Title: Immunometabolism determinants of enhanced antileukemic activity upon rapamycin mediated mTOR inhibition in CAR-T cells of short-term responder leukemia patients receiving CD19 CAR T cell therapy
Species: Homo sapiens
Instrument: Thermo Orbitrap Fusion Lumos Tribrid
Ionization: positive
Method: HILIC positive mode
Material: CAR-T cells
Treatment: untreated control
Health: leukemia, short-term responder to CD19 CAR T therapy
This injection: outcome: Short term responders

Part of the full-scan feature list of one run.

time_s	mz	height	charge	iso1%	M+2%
542	232.0752	1.2e5	-	-	-
542	265.1773	1.0e6	1	11	-
542	124.0869	5.7e5	-	-	-
542	125.0709	3.0e5	-	-	-
543	89.0345	5.9e5	-	-	-
543	206.1400	1.8e5	-	-	-
543	223.0749	1.3e5	-	-	-
544	102.1277	1.3e6	-	-	-
544	208.1162	1.1e6	1	11	3
544	156.9840	5.0e5	1	7	35
544	130.1590	3.2e5	-	-	-
544	246.1701	3.2e5	1	16	-
544	362.0889	1.9e5	-	-	-
544	256.3000	1.1e5	-	-	-
545	102.1278	1.2e6	-	-	-
545	95.0603	2.8e5	-	-	-
545	225.1599	1.1e5	-	-	-
545	117.1135	8.6e5	-	-	-
545	101.0709	1.9e5	-	-	-
546	81.0447	5.9e5	-	-	-
546	104.1070	2.7e5	-	-	-
546	122.0964	2.5e5	-	-	-
546	97.0760	2.0e5	-	-	-
547	261.0779	3.2e5	-	-	-
547	100.1120	2.7e5	-	-	-
547	92.0369	2.3e5	-	-	-
547	144.9756	1.2e5	-	-	-
547	117.1135	8.4e5	-	-	-
547	155.0872	1.7e5	-	-	-
548	125.0709	3.9e5	1	8	-
548	88.0757	1.6e5	-	-	-
550	89.0345	5.6e5	-	-	-
550	125.0709	4.4e5	-	-	-
551	125.1073	4.6e5	-	-	-
551	95.0603	2.8e5	-	-	-
551	262.0857	5.1e5	-	-	-
551	203.0526	4.2e5	-	-	-
551	123.9643	2.0e5	-	-	-
552	81.0447	6.0e5	-	-	-
552	198.0873	2.4e5	-	-	-
553	312.9531	1.1e5	-	-	-
553	106.0862	6.1e5	-	-	-
553	115.0866	4.7e5	-	-	-
553	279.0388	2.4e5	-	-	-
554	220.1180	2.1e5	-	-	-
554	153.0902	4.5e5	-	-	-
555	121.9661	4.7e5	-	-	-
555	144.9902	1.2e5	-	-	-
555	182.1087	1.2e5	1	22	-
558	139.0502	1.7e5	-	-	-
559	117.1136	8.3e5	1	11	-
560	125.1073	4.1e5	-	-	-
561	115.0866	1.1e6	1	7	-
561	119.1259	7.0e5	-	-	-
561	235.2381	5.9e5	-	-	-
561	130.1590	3.0e5	-	-	-
561	187.1442	1.1e5	-	-	-
562	232.1545	2.5e5	-	-	-
562	234.1966	1.7e5	1	21	-
563	95.0603	3.0e5	-	-	-
563	100.0869	2.1e5	-	-	-
563	207.1240	2.0e5	-	-	-
563	164.0069	1.1e5	-	-	-
564	162.0087	2.6e5	-	-	-
564	223.0748	2.6e5	-	-	-
564	220.1810	2.4e5	-	-	-
564	265.1772	1.3e6	-	-	-
564	276.1013	1.0e6	1	11	4
564	106.0863	8.5e5	-	-	-
565	119.1259	7.0e5	1	3	-
565	100.1121	2.7e5	-	-	-
566	334.1544	3.7e5	-	-	-
566	298.0833	1.6e5	-	-	-
566	273.0517	1.3e5	-	-	-
566	142.0975	1.2e5	-	-	-
567	119.1260	6.9e5	1	3	-
567	251.0697	9.3e5	1	10	6
568	206.1400	2.1e5	-	-	-
568	266.1806	1.8e5	-	-	-
568	392.2464	1.6e5	1	25	-
568	216.1707	1.2e5	-	-	-
570	81.0447	6.1e5	-	-	-
570	157.9746	2.2e5	-	-	-
570	125.1073	4.8e5	-	-	-
570	139.9879	2.7e5	-	-	-
570	80.9478	1.1e5	-	-	-
571	124.0869	4.8e5	-	-	-
571	165.0509	4.3e5	-	-	-
571	121.9661	3.8e5	-	-	-
571	158.0125	3.5e5	-	-	-
571	216.0278	2.3e5	-	-	-
572	225.0541	2.0e5	-	-	-
572	293.0917	1.3e5	-	-	-
572	121.0839	2.2e5	-	-	-
573	200.9966	5.7e5	-	-	-
573	152.0473	1.7e5	-	-	-
573	239.1491	1.6e5	-	-	-
573	175.0013	1.6e5	-	-	-
573	118.0651	1.5e5	-	-	-
574	106.0862	1.2e6	-	-	-
574	122.0873	6.6e5	-	-	-
574	122.0964	2.6e5	-	-	-
575	103.9554	3.2e5	-	-	-
575	258.9861	1.4e5	-	-	-
575	260.9820	1.2e5	-	-	-
575	118.0651	1.1e6	-	-	-
575	167.0799	4.7e5	-	-	-
575	121.0787	2.2e5	-	-	-
575	425.0684	1.5e5	-	-	-
576	211.1441	1.9e5	1	23	-
576	227.0277	1.3e5	-	-	-
577	122.0811	7.0e5	-	-	-
577	121.0862	6.3e5	-	-	-
577	120.0764	2.7e5	-	-	-
577	197.1285	2.2e5	-	-	-
577	536.1981	1.4e5	-	-	-
577	105.0658	1.3e5	-	-	-
577	471.0439	1.2e5	-	-	-
577	391.1364	1.1e5	-	-	-
577	107.0491	1.1e5	-	-	-
577	537.2013	1.3e6	-	-	-
577	102.1277	1.1e6	-	-	-
577	389.0918	6.3e5	1	26	39
577	168.0863	5.8e5	-	-	-
577	145.0842	5.5e5	-	-	-
577	89.0345	4.3e5	-	-	-
577	521.2237	3.5e5	-	-	-
577	411.0738	3.4e5	1	24	51
577	393.1009	3.1e5	-	-	-
577	721.5059	2.4e5	-	-	-
577	431.1399	2.4e5	-	-	-
577	559.1830	2.2e5	-	-	-
577	249.0803	2.1e5	-	-	-
577	247.0360	1.9e5	-	-	-
577	422.1957	1.9e5	-	-	-
577	555.1738	1.9e5	-	-	-
577	204.0197	1.7e5	-	-	-
577	285.0260	1.4e5	-	-	-
577	353.0863	1.4e5	-	-	-
577	429.0843	1.3e5	-	-	-
577	637.1267	1.2e5	-	-	-
577	182.0812	1.1e5	-	-	-
578	150.0631	1.2e6	1	11	-
578	189.0716	1.2e6	1	11	-
578	336.0491	4.5e5	-	-	-
578	101.0709	3.5e5	-	-	-
578	103.0497	3.2e5	-	-	-
578	395.1956	2.8e5	-	-	-
578	205.0455	2.3e5	-	-	-
578	122.0681	2.2e5	-	-	-
578	191.0897	2.1e5	-	-	-
578	333.1721	2.1e5	-	-	-
578	408.1797	1.9e5	-	-	-
578	87.0553	1.3e5	-	-	-
578	581.1653	1.2e5	-	-	-
579	92.0575	6.8e5	-	-	-
579	103.0542	2.3e5	-	-	-
579	94.0732	1.7e5	-	-	-
579	394.1030	1.3e5	-	-	-
579	270.0382	1.2e5	-	-	-
579	647.4580	1.1e5	-	-	-
579	108.0525	1.1e6	-	-	-
579	167.0963	7.2e5	-	-	-
579	211.0535	6.3e5	1	8	-
579	308.1390	4.5e5	-	-	-
579	228.0198	4.2e5	-	-	-
579	538.2046	3.3e5	1	19	-
579	337.1428	3.0e5	-	-	-
579	210.9931	2.6e5	-	-	-
579	266.0806	1.9e5	-	-	-
579	131.0815	1.7e5	-	-	-
579	91.0542	1.7e5	-	-	-
579	454.1605	1.6e5	-	-	-
579	522.2257	1.5e5	-	-	-
579	167.1110	1.2e5	-	-	-
580	167.1004	4.6e5	-	-	-
580	144.1132	4.1e5	-	-	-
580	167.1028	2.8e5	-	-	-
580	265.0578	7.4e5	1	14	-
580	125.1073	5.7e5	-	-	-
580	144.1020	3.8e5	-	-	-
580	121.0795	3.4e5	-	-	-
580	283.0306	3.3e5	-	-	-
580	89.0709	2.7e5	-	-	-
580	152.0706	2.0e5	-	-	-
580	359.1244	2.0e5	-	-	-
580	473.1094	1.7e5	-	-	-
580	722.5092	1.4e5	-	-	-
580	106.0732	1.4e5	-	-	-
580	168.1229	1.3e5	-	-	-
581	252.0197	5.4e5	-	-	-
581	372.1222	3.7e5	-	-	-
581	178.0862	1.5e5	-	-	-
581	415.1629	1.1e5	-	-	-
582	119.0896	7.0e5	-	-	-
582	272.0676	1.4e5	-	-	-
582	430.1616	1.2e5	-	-	-
582	250.0857	6.2e5	-	-	-
582	435.1624	3.4e5	-	-	-
583	167.1629	1.2e6	-	-	-
